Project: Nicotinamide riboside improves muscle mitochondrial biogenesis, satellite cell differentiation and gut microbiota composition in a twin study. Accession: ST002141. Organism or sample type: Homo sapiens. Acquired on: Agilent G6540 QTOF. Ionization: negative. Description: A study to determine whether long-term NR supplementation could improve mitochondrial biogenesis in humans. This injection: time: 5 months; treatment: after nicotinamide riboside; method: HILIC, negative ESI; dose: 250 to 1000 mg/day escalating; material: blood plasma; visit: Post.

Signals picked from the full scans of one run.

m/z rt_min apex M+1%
779.009 3.72 8.5e2 -
631.006 3.73 1.2e3 -
400.998 3.73 1.1e3 -
658.999 3.73 1.1e3 -
540.999 3.73 1.0e3 -
274.990 3.73 9.8e2 -
560.998 3.73 9.7e2 -
362.997 3.74 1.0e3 -
478.995 3.74 9.5e2 -
637.003 3.74 9.4e2 -
304.991 3.74 9.0e2 -
324.993 3.75 1.2e3 -
256.989 3.75 1.1e3 -
733.000 3.75 1.1e3 -
506.995 3.75 1.1e3 -
480.998 3.75 1.1e3 -
230.989 3.76 1.3e3 -
396.995 3.76 1.2e3 -
640.997 3.76 1.0e3 -
571.003 3.76 1.0e3 -
250.992 3.76 1.0e3 -
646.994 3.76 9.6e2 -
262.991 3.76 9.5e2 -
500.992 3.77 1.1e3 -
430.995 3.77 9.8e2 -
787.004 3.77 9.5e2 -
666.999 3.77 9.4e2 -
661.003 3.77 9.2e2 -
373.002 3.78 1.1e3 -
300.992 3.78 1.0e3 -
492.997 3.78 1.0e3 -
801.005 3.78 9.9e2 -
618.998 3.78 9.2e2 -
494.993 3.78 8.8e2 -
392.989 3.79 1.1e3 -
362.991 3.79 1.1e3 -
474.995 3.79 1.0e3 -
408.998 3.79 9.8e2 -
568.998 3.79 9.4e2 -
795.009 3.79 8.4e2 -
302.990 3.80 1.2e3 -
418.994 3.80 1.1e3 -
696.998 3.80 1.1e3 -
584.995 3.80 1.0e3 -
673.001 3.80 9.6e2 -
346.996 3.80 8.3e2 -
687.001 3.81 9.9e2 -
744.998 3.81 9.6e2 -
714.992 3.81 9.0e2 -
688.997 3.81 8.9e2 -
398.995 3.81 8.8e2 -
382.999 3.82 1.1e3 -
627.001 3.82 1.1e3 -
338.999 3.82 1.0e3 -
597.003 3.82 1.0e3 -
707.001 3.82 1.0e3 -
192.990 3.82 9.5e2 -
582.994 3.82 9.4e2 -
544.994 3.82 8.4e2 -
548.998 3.83 1.3e3 -
556.995 3.83 9.8e2 -
735.000 3.83 9.7e2 -
645.004 3.83 9.4e2 -
336.987 3.83 9.1e2 -
380.998 3.83 8.6e2 -
693.001 3.83 8.4e2 -
482.996 3.84 1.3e3 -
500.998 3.84 1.2e3 -
793.002 3.84 1.0e3 -
717.004 3.84 9.9e2 -
372.997 3.84 9.6e2 -
404.993 3.84 9.5e2 -
747.000 3.84 8.9e2 -
226.992 3.85 1.2e3 -
620.998 3.85 1.1e3 -
605.000 3.86 1.3e3 -
683.001 3.86 1.1e3 -
254.990 3.86 8.9e2 -
593.009 3.86 8.4e2 -
180.989 3.87 1.1e3 -
292.989 3.87 1.0e3 -
570.996 3.88 1.0e3 -
342.993 3.88 8.5e2 -
560.997 3.88 8.5e2 -
444.988 3.89 1.2e3 -
646.994 3.89 9.9e2 -
469.000 3.89 9.4e2 -
732.998 3.89 9.4e2 -
630.996 3.89 8.7e2 -
398.990 3.90 1.2e3 -
439.000 3.90 1.1e3 -
354.991 3.90 9.8e2 -
274.995 3.90 9.7e2 -
259.001 3.90 9.5e2 -
272.996 3.90 9.0e2 -
278.993 3.90 8.5e2 -
130.993 3.91 1.1e3 -
256.992 3.91 1.0e3 -
542.993 3.91 1.0e3 -
715.000 3.91 9.7e2 -
322.991 3.91 9.2e2 -
675.005 3.91 8.9e2 -
592.996 3.91 8.6e2 -
590.998 3.91 8.5e2 -
701.007 3.91 8.5e2 -
524.992 3.92 1.0e3 -
492.998 3.92 1.0e3 -
526.998 3.92 9.6e2 -
721.002 3.92 9.0e2 -
348.994 3.93 1.2e3 -
580.999 3.93 1.2e3 -
300.992 3.93 1.2e3 -
632.999 3.93 1.1e3 -
566.995 3.93 1.0e3 -
384.989 3.93 9.5e2 -
307.001 3.93 8.8e2 -
394.989 3.94 1.2e3 -
505.004 3.94 1.1e3 -
481.002 3.94 1.0e3 -
366.998 3.94 1.0e3 -
619.000 3.94 1.0e3 -
296.997 3.94 9.9e2 -
779.003 3.94 9.7e2 -
460.994 3.94 8.7e2 -
278.989 3.94 8.6e2 -
583.001 3.95 1.3e3 -
709.006 3.95 1.1e3 -
565.001 3.95 9.8e2 -
444.994 3.95 9.5e2 -
767.002 3.95 8.9e2 -
424.996 3.95 8.8e2 -
607.001 3.95 8.3e2 -
318.985 3.96 1.3e3 -
306.997 3.96 1.1e3 -
638.999 3.96 9.9e2 -
775.003 3.96 9.4e2 -
700.994 3.96 8.6e2 -
464.995 3.97 1.2e3 -
681.007 3.97 9.9e2 -
412.991 3.97 9.8e2 -
557.000 3.97 9.7e2 -
314.989 3.98 1.1e3 -
602.998 3.98 1.1e3 -
382.995 3.98 1.0e3 -
378.998 3.98 9.5e2 -
569.000 3.99 1.3e3 -
576.997 3.99 1.2e3 -
574.997 3.99 1.2e3 -
418.995 3.99 1.1e3 -
579.000 3.99 1.1e3 -
672.997 3.99 9.8e2 -
446.995 3.99 9.8e2 -
118.993 3.99 9.7e2 -
480.990 3.99 9.5e2 -
629.003 3.99 9.4e2 -
741.000 3.99 9.0e2 -
905.015 3.99 9.0e2 -
725.001 3.99 8.8e2 -
170.944 3.99 8.4e2 -
554.999 4.00 1.1e3 -
312.990 4.00 1.1e3 -
404.994 4.00 9.1e2 -
719.003 4.00 8.9e2 -
240.990 4.00 8.8e2 -
514.998 4.01 1.0e3 -
426.987 4.01 9.9e2 -
400.993 4.02 1.2e3 -
442.995 4.02 1.1e3 -
449.002 4.02 1.1e3 -
518.998 4.02 1.1e3 -
402.992 4.02 1.0e3 -
258.999 4.02 9.8e2 -
334.986 4.02 9.1e2 -
765.001 4.02 8.9e2 -
290.992 4.02 8.7e2 -
685.005 4.02 8.3e2 -
542.997 4.03 1.2e3 -
348.991 4.03 1.1e3 -
729.005 4.03 1.1e3 -
524.997 4.03 1.1e3 -
691.011 4.03 9.9e2 -
256.991 4.03 9.5e2 -
723.007 4.03 8.8e2 -
272.995 4.03 8.4e2 -
567.003 4.04 1.1e3 -
454.997 4.04 1.1e3 -
414.999 4.04 1.0e3 -
226.992 4.04 9.6e2 -
726.997 4.04 9.6e2 -
354.987 4.04 8.2e2 -
587.001 4.05 1.2e3 -
534.998 4.05 1.2e3 -
596.994 4.05 1.1e3 -
468.993 4.05 1.1e3 -
811.005 4.05 9.7e2 -
631.004 4.05 9.6e2 -
292.987 4.05 8.8e2 -
837.003 4.05 8.7e2 -
585.001 4.05 8.5e2 -
452.996 4.06 1.3e3 -
434.999 4.06 1.2e3 -
504.999 4.06 1.2e3 -
388.991 4.06 1.2e3 -
470.997 4.06 1.2e3 -
594.998 4.06 1.1e3 -
664.998 4.06 1.1e3 -
716.997 4.06 1.0e3 -
637.001 4.06 1.0e3 -
496.997 4.06 1.0e3 -
651.004 4.06 1.0e3 -
805.003 4.06 9.9e2 -
803.005 4.06 9.6e2 -
690.996 4.06 9.6e2 -
652.999 4.06 9.3e2 -
476.992 4.06 9.0e2 -
242.987 4.06 9.0e2 -
342.994 4.06 8.8e2 -
825.008 4.06 8.5e2 -
538.997 4.07 1.3e3 -
488.993 4.07 1.2e3 -
600.999 4.07 1.1e3 -
330.995 4.07 1.0e3 -
693.001 4.07 1.0e3 -
262.992 4.07 9.0e2 -
761.003 4.07 8.8e2 -
739.000 4.07 8.7e2 -
721.004 4.08 1.1e3 -
460.994 4.08 1.0e3 -
657.002 4.08 1.0e3 -
733.005 4.08 8.8e2 -
190.995 4.08 8.8e2 -
737.003 4.08 8.5e2 -
845.004 4.08 8.5e2 -
466.995 4.09 1.2e3 -
464.999 4.09 1.1e3 -
428.997 4.09 1.1e3 -
650.994 4.09 1.0e3 -
827.009 4.09 1.0e3 -
259.001 4.09 9.5e2 -
703.000 4.09 9.0e2 -
476.999 4.09 8.9e2 -
398.998 4.09 8.3e2 -
647.004 4.10 1.2e3 -
446.991 4.10 1.1e3 -
434.991 4.10 1.1e3 -
512.999 4.10 1.0e3 -
430.996 4.10 1.0e3 -
456.999 4.10 1.0e3 -
544.993 4.10 1.0e3 -
310.994 4.10 9.0e2 -
831.017 4.10 8.5e2 -
735.004 4.10 8.4e2 -
715.012 4.10 8.3e2 -
492.994 4.11 1.1e3 -
426.991 4.11 1.1e3 -
667.001 4.11 1.0e3 -
418.992 4.11 9.6e2 -
444.985 4.11 9.5e2 -
548.997 4.12 1.2e3 -
550.997 4.12 1.2e3 -
380.993 4.12 1.1e3 -
704.998 4.12 1.0e3 -
584.992 4.12 9.7e2 -
439.000 4.12 9.4e2 -
430.990 4.12 9.1e2 -
608.998 4.12 9.0e2 -
1001.009 4.12 8.8e2 -
708.995 4.12 8.6e2 -
603.002 4.13 1.1e3 -
801.015 4.13 1.0e3 -
809.007 4.13 9.2e2 -
659.006 4.13 8.9e2 -
546.999 4.14 1.2e3 -
680.999 4.14 1.1e3 -
296.992 4.14 9.7e2 -
569.006 4.14 9.6e2 -
342.991 4.14 8.8e2 -
742.998 4.14 8.6e2 -
707.001 4.14 8.4e2 -
721.013 4.14 8.4e2 -
510.998 4.15 1.3e3 -
438.994 4.15 1.3e3 -
631.002 4.15 1.1e3 -
648.999 4.15 1.1e3 -
696.999 4.15 1.1e3 -
370.994 4.15 1.0e3 -
389.000 4.15 1.0e3 -
627.001 4.15 9.6e2 -
582.998 4.15 9.6e2 -
679.009 4.15 9.1e2 -
843.006 4.15 8.9e2 -
585.004 4.15 8.5e2 -
703.002 4.15 8.4e2 -
594.989 4.15 8.3e2 -
663.003 4.16 1.1e3 -
572.998 4.16 1.0e3 -
694.996 4.16 1.0e3 -
676.999 4.16 1.0e3 -
412.996 4.16 9.8e2 -
655.002 4.16 9.5e2 -
777.004 4.16 8.7e2 -
907.006 4.16 8.5e2 -
556.998 4.16 8.3e2 -
406.994 4.17 1.3e3 -
516.996 4.17 1.3e3 -
688.998 4.17 1.1e3 -
581.001 4.17 1.1e3 -
687.003 4.17 1.1e3 -
675.004 4.17 9.9e2 -
719.000 4.17 9.5e2 -
619.006 4.17 9.4e2 -
838.996 4.17 8.6e2 -
829.003 4.17 8.4e2 -
871.020 4.17 8.3e2 -
563.000 4.18 1.2e3 -
396.994 4.18 1.2e3 -
560.999 4.18 9.9e2 -
312.991 4.18 9.7e2 -
709.012 4.18 9.6e2 -
757.003 4.18 9.1e2 -
298.994 4.18 8.6e2 -
316.994 4.19 1.1e3 -
340.996 4.19 1.1e3 -
671.003 4.19 1.0e3 -
373.002 4.19 9.8e2 -
611.001 4.19 8.9e2 -
508.997 4.20 1.3e3 -
486.998 4.20 1.3e3 -
506.995 4.20 1.2e3 -
480.997 4.20 1.1e3 -
338.995 4.20 1.1e3 -
641.002 4.20 1.0e3 -
711.008 4.20 9.4e2 -
418.997 4.20 9.2e2 -
781.002 4.20 9.1e2 -
526.990 4.20 9.1e2 -
346.997 4.20 8.9e2 -
284.995 4.20 8.4e2 -
596.993 4.20 8.3e2 -
306.998 4.22 1.2e3 -
535.001 4.22 1.2e3 -
414.995 4.22 1.1e3 -
699.000 4.22 1.1e3 -
462.996 4.22 1.1e3 -
625.003 4.22 1.1e3 -
597.003 4.22 1.0e3 -
203.083 4.22 1.0e3 -
713.003 4.22 1.0e3 -
731.001 4.22 8.9e2 -
558.999 4.22 8.3e2 -
536.997 4.23 1.2e3 -
226.994 4.23 1.2e3 -
434.997 4.23 1.1e3 -
606.996 4.23 9.9e2 -
562.992 4.23 9.6e2 -
242.990 4.23 9.4e2 -
734.994 4.23 9.4e2 -
819.004 4.23 8.8e2 -
306.995 4.23 8.8e2 -
392.991 4.23 8.7e2 -
230.988 4.24 1.2e3 -
432.992 4.24 1.2e3 -
334.995 4.24 1.2e3 -
582.998 4.24 1.1e3 -
404.994 4.24 9.9e2 -
569.000 4.24 9.7e2 -
448.994 4.24 9.6e2 -
529.004 4.24 9.1e2 -
388.993 4.24 8.5e2 -
518.997 4.24 8.3e2 -
318.983 4.25 1.1e3 -
520.995 4.25 1.0e3 -
364.988 4.25 8.6e2 -
402.990 4.26 9.2e2 -
364.996 4.26 8.3e2 -
769.007 4.27 1.2e3 -
444.995 4.27 1.1e3 -
681.008 4.27 9.7e2 -
747.004 4.27 9.5e2 -
603.001 4.27 9.0e2 -
763.003 4.28 8.7e2 -
640.993 4.28 8.6e2 -
180.989 4.29 9.4e2 -
563.001 4.30 1.1e3 -
494.988 4.30 1.0e3 -
815.006 4.30 9.4e2 -
402.997 4.30 9.3e2 -
274.994 4.30 8.9e2 -
280.990 4.31 9.8e2 -
370.992 4.31 9.2e2 -
570.994 4.31 8.9e2 -
630.994 4.32 1.2e3 -
398.996 4.32 1.1e3 -
488.997 4.32 1.0e3 -
262.995 4.32 1.0e3 -
412.995 4.32 1.0e3 -
620.997 4.32 1.0e3 -
439.001 4.32 9.9e2 -
468.997 4.32 9.5e2 -
366.999 4.32 9.4e2 -
